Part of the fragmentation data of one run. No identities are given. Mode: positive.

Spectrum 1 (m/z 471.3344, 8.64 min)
{"mzs": [471.3290,162.9206,337.2487,311.2922,342.7732,468.8303,306.0774,75.1003,301.1579,427.3057,469.3328,90.9790,433.2023],
 "intensities": [100,15,11,10,9,9,9,8,8,7,7,6,6]}

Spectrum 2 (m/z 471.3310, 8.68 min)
{"mzs": [471.3315,140.9579,419.2306,184.0876,222.2105,468.3630,147.1211,435.2968,94.0700,154.0858,90.9785,451.3700,214.9897,467.8324,257.0916,387.9994,469.2759],
 "intensities": [100,15,13,11,10,10,9,9,8,8,8,8,7,7,6,6,5]}

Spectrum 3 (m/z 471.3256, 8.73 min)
{"mzs": [471.3282,139.0010,226.0916,89.0609,421.0240,397.0871,307.1091,137.0096,171.0116,194.9920,227.1334,283.0186,329.7751,179.0031,241.0775,245.0649,209.0696],
 "intensities": [100,11,10,9,8,8,7,7,7,7,7,7,6,6,6,6,5]}

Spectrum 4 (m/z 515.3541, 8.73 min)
{"mzs": [515.3600,512.5071,190.9049,363.1254,512.3979,264.8107,318.2720,89.0600,168.9505,513.5015,143.0296,469.3165,473.3081,513.4022,168.0683,470.3036,317.2681,383.2880,439.2035,448.6963,459.2914,123.0624,468.3686],
 "intensities": [100,18,14,12,10,10,9,9,8,7,7,7,7,7,7,7,6,6,6,6,6,5,5]}

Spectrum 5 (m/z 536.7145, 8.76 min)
{"mzs": [282.2791,281.3022,299.3026,117.0916,283.2707,175.1347,291.2205,434.2868,270.9761,327.1871,186.1159,146.1111,241.1492,504.2417,355.1891,534.3788,251.0480,231.1566,240.8808,356.0633,328.3325,233.1725,334.2092,534.2648,225.0709,431.2250,215.1698,376.1090,296.0911,519.4893,285.7052,369.1925,418.3024],
 "intensities": [100,20,15,13,12,11,11,11,10,10,10,9,9,9,9,9,8,8,8,7,7,7,7,7,6,6,6,6,6,5,5,5,5]}

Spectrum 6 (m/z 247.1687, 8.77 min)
{"mzs": [124.0856,247.1656,125.0923,148.0865,230.1365,189.0665,165.0955,189.1108],
 "intensities": [100,23,17,11,6,6,5,5]}

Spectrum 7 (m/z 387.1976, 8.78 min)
{"mzs": [387.1982,385.2650,342.1871,341.1927,339.3470,121.0286,128.0989,203.8775,238.2509,367.0483,383.8927,223.0599,241.1063,263.0045,322.3147,373.1813],
 "intensities": [100,22,14,11,7,7,6,6,5,5,5,4,4,4,4,4]}

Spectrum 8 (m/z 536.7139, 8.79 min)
{"mzs": [282.2793,283.2771,299.3136,175.1335,281.2851,300.3139,177.1287,371.0879,233.0050,338.7871,223.0567,327.1932,87.0422,138.1406,218.1917,113.0585,355.0659,365.1644,372.1060,457.3523,245.1678,279.1560,534.5719,96.0521,497.2825,520.6912,233.1742,328.1949,473.0118,255.1395,267.0030,445.2713,231.0731,311.2817],
 "intensities": [100,38,29,13,13,13,12,11,10,10,9,9,9,9,8,8,8,8,8,8,7,7,7,7,7,7,6,6,6,6,6,6,5,5]}

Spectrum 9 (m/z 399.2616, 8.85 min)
{"mzs": [299.1614,101.0960,199.0726,300.1653,200.0793,199.0408,397.2955,124.9951,142.9991,300.0979,255.1329,273.2550,339.1907,223.1243,102.8820,327.8257,375.8902,161.1609,397.3612],
 "intensities": [100,95,91,25,19,14,13,12,12,11,10,10,10,8,7,7,7,7,7]}

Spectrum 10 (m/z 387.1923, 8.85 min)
{"mzs": [387.1977,385.2539,341.1884,115.0512,385.3601,167.0668,117.0919,322.3172,250.9934,283.1490,271.1837],
 "intensities": [100,41,32,9,6,6,5,5,5,5,5]}

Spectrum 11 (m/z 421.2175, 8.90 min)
{"mzs": [321.1450,419.2926,322.1511,221.0553,401.1097,367.1878,333.2500,202.9520,419.0828,317.2242,419.2153,377.0017,275.1490,187.0927,203.0437,203.1285,389.1872,172.0860,227.2074,407.3396,419.3830,287.8743],
 "intensities": [100,60,51,45,35,30,28,27,25,25,24,23,22,21,21,21,20,19,19,19,19,18]}

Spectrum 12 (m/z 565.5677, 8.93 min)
{"mzs": [282.2818,565.5607,310.3091,562.3287,563.3752,562.4050,309.3227,283.2905,563.3234,563.4145,299.3089,563.8696,115.0760,297.7770,310.2232,438.7872,554.8801,281.9857,311.3232,563.1605,233.1292,209.1343,177.1306,216.1441,264.2698,281.2717,240.1361,371.1256,291.2254,81.0305,263.2611,312.3132,332.2289],
 "intensities": [100,85,45,25,20,17,16,16,15,13,11,11,10,9,8,8,8,8,8,7,7,7,7,7,7,7,6,6,6,6,6,6,6]}

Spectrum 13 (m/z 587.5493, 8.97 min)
{"mzs": [587.5422,558.0169,586.0405,117.0934,559.0072,245.9435,203.1265,202.9808,293.7069,372.2411,285.8138,252.9264,267.9438,583.8829,186.9758,362.2667,421.2090,265.9366,276.0921,371.0513,393.0263,484.6595,455.9914,171.9544,226.9160,538.0045,393.9732,563.9261,355.4177,560.0311,585.4484,87.0455,212.9150,475.9827,159.1370,243.9446],
 "intensities": [100,82,73,13,12,11,10,9,9,9,9,8,8,8,8,8,8,8,8,8,8,8,7,7,7,7,7,7,6,6,6,6,6,6,6,6]}

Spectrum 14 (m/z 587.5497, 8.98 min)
{"mzs": [587.5525,558.0163,559.0233,233.1804,585.9667,414.9815,455.9863,191.9076,101.1028,475.9970,309.9490,394.9721,249.8561,262.2048,318.8080,584.2888,229.9711,244.9292,244.9932,210.9194,117.0914,503.0472,254.9245,536.4694,82.9453,178.1175,310.9936,419.1159,175.1288,245.9381,356.2097,475.8598,585.4199,585.9338,246.9234,487.3290],
 "intensities": [100,95,20,19,17,15,15,13,13,13,12,12,11,11,11,10,10,9,9,9,9,9,8,8,8,8,8,7,7,7,7,7,7,7,7,7]}

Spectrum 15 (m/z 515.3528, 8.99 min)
{"mzs": [515.3558,513.5103,190.9023,208.9125,179.1347,467.3540,483.3563,512.4890,133.0815,168.9167,186.9313,469.3554,191.9078,284.2656,253.1634,405.1767,512.5216,513.3839,125.0974,268.8322,117.0921,292.8179,513.3463,474.6959,408.7797],
 "intensities": [100,13,12,10,10,10,10,9,9,8,8,8,8,8,7,7,7,7,7,7,7,7,6,6,5]}

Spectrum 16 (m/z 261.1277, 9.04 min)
{"mzs": [261.1304,241.8857,203.1815,176.0640,190.9960,152.9163,199.8722,218.8737],
 "intensities": [100,9,9,8,8,7,7,5]}

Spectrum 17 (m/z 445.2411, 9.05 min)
{"mzs": [445.2450,443.3350,299.1647,443.2928,400.2457,399.2408,355.2438,429.0806,384.7393,361.0340,199.0755,251.1995,89.0614,350.1811,421.7296,383.2225,102.0215,154.1710,443.0007,427.2188],
 "intensities": [100,52,35,27,20,14,10,9,9,9,8,8,7,7,7,6,6,6,5,5]}

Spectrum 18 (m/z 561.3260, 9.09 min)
{"mzs": [282.2790,310.3104,559.3849,309.3261,327.3398,281.2932,299.3055,283.2853,311.3178,515.3191,87.0455,559.5382,193.9412,154.0844,457.2724,102.1027,118.1503,175.1377,518.3423,148.9190,310.2113,190.9012,412.9911],
 "intensities": [100,77,19,13,12,9,7,7,7,4,3,3,3,3,3,3,3,3,2,2,2,2,2]}

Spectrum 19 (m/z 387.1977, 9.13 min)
{"mzs": [387.2008,341.1917,385.2614,224.8247,225.0528,299.1564,339.1950,85.1007,282.2767,339.3430,97.1029,218.0837,284.1528,342.1866,384.9688],
 "intensities": [100,21,19,12,10,9,8,8,8,7,7,7,6,6,5]}

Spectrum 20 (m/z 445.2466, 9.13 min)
{"mzs": [445.2407,443.3323,399.2469,299.1561,360.7225,296.8733,345.3068,151.1544,304.9414,355.7938,407.2697,117.0878,92.1275,349.0974,246.8356,115.0762,362.0345,397.3783,417.3611,345.0220,226.1117,274.9313],
 "intensities": [100,47,34,19,8,7,7,6,6,6,6,6,5,5,5,5,4,4,4,4,4,3]}

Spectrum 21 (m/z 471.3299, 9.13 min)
{"mzs": [471.3230,469.3259,424.0663,99.0802,468.3611,286.8174,469.2950,99.0430,85.0949,469.3624,424.7324,140.9592,187.1139,290.2884],
 "intensities": [100,10,9,8,8,8,7,7,7,7,6,6,6,5]}

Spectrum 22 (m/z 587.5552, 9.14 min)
{"mzs": [587.5472,586.0488,558.0175,421.2337,455.9940,393.9709,380.2596,447.3101,121.0650,325.2096,531.2404,149.1362,288.9345,433.9764,584.3923,229.2795,81.0325,244.1636,273.1927,421.1510,425.2356,504.8507,90.9765,99.0826,117.0919,250.8641,247.8199,423.2424,273.1665,286.9258,406.5006,411.9935],
 "intensities": [100,9,9,6,5,3,3,3,2,2,2,2,2,2,2,2,2,2,2,2,2,2,2,2,2,2,2,2,2,2,2,2]}

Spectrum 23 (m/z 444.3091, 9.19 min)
{"mzs": [399.2532,299.1633,400.2461,399.6599,107.9656,146.1114,387.0695,131.0689,135.1166,354.9619,249.1107,124.9978,199.0780,226.0451,364.0768,295.1886,399.3452,417.2419,439.9444,326.6610],
 "intensities": [100,28,21,17,15,15,14,14,14,14,13,13,11,10,10,9,9,9,8,8]}

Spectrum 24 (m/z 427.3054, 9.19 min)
{"mzs": [427.3009,118.0845,244.0495,210.9522,242.0445,388.9599,407.2018,114.1379,409.1336,425.0992,408.3866,425.2899,425.4295,205.1015,284.2453,189.0921,258.2645],
 "intensities": [100,8,7,6,6,6,6,6,6,6,5,5,5,5,4,4,4]}

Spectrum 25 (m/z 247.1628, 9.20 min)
{"mzs": [124.0878,148.0879,125.0901,189.1116,123.9375,88.0750,206.1359,203.1796,165.1583,165.1155,169.0505,165.0142,149.0945],
 "intensities": [100,20,19,14,10,8,8,7,7,7,6,5,5]}

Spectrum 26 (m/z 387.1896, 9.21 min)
{"mzs": [385.2594,273.1169,283.1479,341.1889,359.1982,311.0600,80.9482,342.1910,339.3008,342.7715],
 "intensities": [100,25,19,18,15,15,13,13,12,11]}

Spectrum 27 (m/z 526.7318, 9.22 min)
{"mzs": [190.9018,523.5999,524.3240,509.4017,188.8990,365.1879,223.9985,524.2629,524.3649,89.0571,380.8120,385.2287,223.0609,262.9247,192.9027,505.0231,232.9190,405.3465,507.4845],
 "intensities": [100,17,13,13,10,9,8,7,7,6,6,5,5,5,5,5,4,4,4]}

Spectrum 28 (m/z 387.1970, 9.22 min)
{"mzs": [387.1989,385.2550,131.0887,339.3535,284.1661,341.2013,385.3304,107.9635,125.0575,299.0634,109.0655,231.1828,378.7303,80.9513,385.1702],
 "intensities": [100,34,7,7,6,6,5,5,5,5,4,4,4,4,4]}

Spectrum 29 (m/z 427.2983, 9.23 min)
{"mzs": [163.8597,187.1118,275.0289,88.0467,161.1346,425.3179,190.9049,316.1697,425.3589,325.1382,184.8886,282.2800,90.9758,177.0914,385.7410,193.0834],
 "intensities": [100,87,87,82,74,72,67,62,62,56,49,49,44,44,44,41]}

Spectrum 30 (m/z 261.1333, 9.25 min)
{"mzs": [227.1565,220.1313,115.9623,246.0511],
 "intensities": [100,96,88,88]}

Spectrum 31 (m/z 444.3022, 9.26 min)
{"mzs": [399.2518,299.1622,107.9705,143.0090,401.2428,99.0839,145.1235,354.2038,257.1202,379.9334,400.2468,426.9710,399.0087,406.3380,263.0912,283.1775,163.1499,231.1383,139.9944,341.1898],
 "intensities": [100,29,24,19,19,12,12,12,11,11,10,9,8,8,8,7,7,7,6,6]}

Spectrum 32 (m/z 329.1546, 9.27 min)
{"mzs": [329.1546,327.2105,162.9084,142.1215,90.9776,290.7819,269.2430,188.1170,283.1491,284.8130,142.1575,287.1443,311.1631],
 "intensities": [100,13,11,10,9,8,8,7,6,6,5,5,5]}

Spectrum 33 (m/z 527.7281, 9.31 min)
{"mzs": [190.9031,133.0835,208.9061,235.1613,89.0582,125.0774,496.8979,90.9785,198.8567,525.4320,341.1219,290.8186,525.8639,191.9068,193.9037,289.9731,195.0313,244.0384,210.9111,327.1986,525.2817,490.3638,509.3952,525.2459,193.2483,471.2914],
 "intensities": [100,11,10,10,9,9,9,8,8,8,7,7,7,7,7,7,6,6,6,5,5,5,5,5,5,5]}

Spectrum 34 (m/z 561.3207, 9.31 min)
{"mzs": [282.2779,310.3094,559.3787,561.3273,299.3096,327.3393,309.3267,281.2957,190.8985,281.1173,311.3121,311.0621,558.4739,559.2571,517.3390,290.8224,234.7417,310.2620,421.2253,269.1313,559.5226,180.1095,260.8634,550.0466,516.3326,225.9778,369.2243,309.9300,311.3608,389.8229,411.2715,513.3542,559.4862,167.1759,447.2870],
 "intensities": [100,86,58,48,29,18,17,10,10,5,4,4,4,4,4,3,3,3,3,3,3,3,3,3,3,3,3,2,2,2,2,2,2,2,2]}

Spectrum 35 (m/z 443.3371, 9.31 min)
{"mzs": [443.3348,399.2445,441.2845,299.1567,199.0430,199.0709,371.2302,87.0340,107.9603,101.0935,201.0778,441.1800,396.2725,430.1008,203.1307,133.0766,424.3461,342.2012],
 "intensities": [100,42,19,16,13,13,12,9,9,8,8,7,6,6,6,5,5,5]}

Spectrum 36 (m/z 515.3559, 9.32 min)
{"mzs": [515.3560,512.4927,513.5059,178.8792,190.9021,284.8131,351.2238,290.8213,308.8461,200.0264,385.1740,344.9697,146.9107,178.0598,180.0384,90.9760,496.3271,513.7140,158.1286,399.2396,508.1442,208.9353,496.8275,513.3422,513.4012,411.2760,284.2699,335.7319,512.3756,171.1373,230.2466,365.1651,175.0861,183.9491,484.9701,198.8808],
 "intensities": [100,13,13,13,11,10,7,7,7,7,7,7,6,6,6,5,5,5,5,5,5,5,5,5,5,4,4,4,4,4,4,4,4,4,4,4]}

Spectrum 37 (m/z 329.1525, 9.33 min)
{"mzs": [329.1558,142.0857,201.9672,187.2260,134.0728,85.0565,312.3337,98.9842,282.8002,219.2136,283.1547,284.8187,293.1661,311.2935,327.2657,204.9821],
 "intensities": [100,11,10,9,8,8,7,6,6,6,6,6,6,6,6,6]}

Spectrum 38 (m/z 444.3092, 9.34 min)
{"mzs": [399.2515,400.2498,199.0732,299.1635,430.3459,206.2032,344.7611,90.0533,363.3341,442.2264,242.2853,135.1676,277.0552,116.0743,342.7964,402.2580,382.2431,337.0804,150.0248,176.1157,161.1299,353.2208,325.2784,335.1838,387.2053],
 "intensities": [100,32,28,27,12,11,11,11,9,8,8,8,8,7,7,7,7,6,6,6,5,5,5,5,5]}

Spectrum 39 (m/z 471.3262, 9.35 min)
{"mzs": [471.3263,410.0635,81.0659,89.0615,269.8771,191.0235,177.1197,208.9061,293.1528,349.9475,433.1419,99.0799,175.0095,197.0949,221.1420,437.3312,161.0455,285.1348,162.9960,163.9081,175.0964,302.0621,423.3579,469.3132,469.3478,320.2367,221.1047],
 "intensities": [100,8,8,7,7,7,6,6,6,6,6,6,6,6,6,6,5,5,4,4,4,4,4,4,4,4,4]}

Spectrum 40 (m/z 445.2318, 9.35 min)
{"mzs": [399.2487,443.3298,199.0683,299.1649,400.2506,401.2637,184.8988,101.0958,239.1549,443.1841,284.9729,186.0154,249.1833,217.0421,244.9633,442.8255,304.9846,324.9777],
 "intensities": [100,61,17,16,15,14,14,7,7,7,7,7,7,6,6,6,5,5]}

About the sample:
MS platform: maXis
Study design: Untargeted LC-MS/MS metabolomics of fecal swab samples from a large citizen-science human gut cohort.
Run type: blank
Study: AmericanGut3K dataset
MassIVE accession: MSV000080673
